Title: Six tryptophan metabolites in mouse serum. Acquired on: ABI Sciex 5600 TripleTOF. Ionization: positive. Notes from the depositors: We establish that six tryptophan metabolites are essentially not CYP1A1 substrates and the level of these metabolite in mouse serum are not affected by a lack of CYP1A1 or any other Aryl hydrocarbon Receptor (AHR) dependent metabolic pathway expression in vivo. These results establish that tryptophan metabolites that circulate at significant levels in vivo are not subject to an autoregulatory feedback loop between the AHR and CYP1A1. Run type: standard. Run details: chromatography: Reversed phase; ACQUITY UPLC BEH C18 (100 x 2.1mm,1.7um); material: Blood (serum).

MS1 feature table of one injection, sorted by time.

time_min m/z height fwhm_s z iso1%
6.38 245.099 9.5e1 45 - -
6.38 360.209 9.2e1 36 - -
6.38 153.126 9.0e1 38 - -
6.38 223.065 7.3e1 21 - -
6.38 67.523 7.0e1 14 - -
6.38 186.981 6.6e1 26 - -
6.38 115.938 5.9e1 17 - -
6.38 141.006 5.0e1 14 - -
6.42 140.998 7.9e1 21 - -
6.42 295.854 7.9e1 40 - -
6.42 52.006 6.4e1 24 - -
6.42 101.964 4.6e1 29 - -
6.46 372.099 1.1e2 26 - -
6.46 332.215 1.1e2 12 - -
6.46 352.239 9.2e1 48 - -
6.46 396.260 7.8e1 14 - -
6.46 161.011 6.2e1 17 - -
6.50 184.963 4.7e1 17 - -
6.54 525.291 4.9e2 7 - -
6.54 447.293 2.7e2 19 - -
6.54 445.120 1.4e2 43 - -
6.54 229.105 1.1e2 14 - -
6.54 239.160 9.4e1 14 - -
6.54 200.098 8.9e1 14 - -
6.54 221.153 8.5e1 64 - -
6.54 324.242 6.5e1 14 - -
6.54 178.121 6.4e1 17 - -
6.54 307.084 6.2e1 52 - -
6.54 115.075 5.5e1 52 - -
6.57 279.093 2.7e2 12 - -
6.57 117.959 1.8e2 12 - -
6.57 193.122 1.3e2 14 - -
6.57 187.924 1.0e2 29 - -
6.57 98.984 7.5e1 29 - -
6.57 295.152 7.2e1 52 - -
6.57 345.186 7.0e1 21 - -
6.57 139.077 6.7e1 24 - -
6.57 265.140 6.1e1 24 - -
6.61 415.233 9.9e1 33 - -
6.61 393.210 6.8e1 48 - -
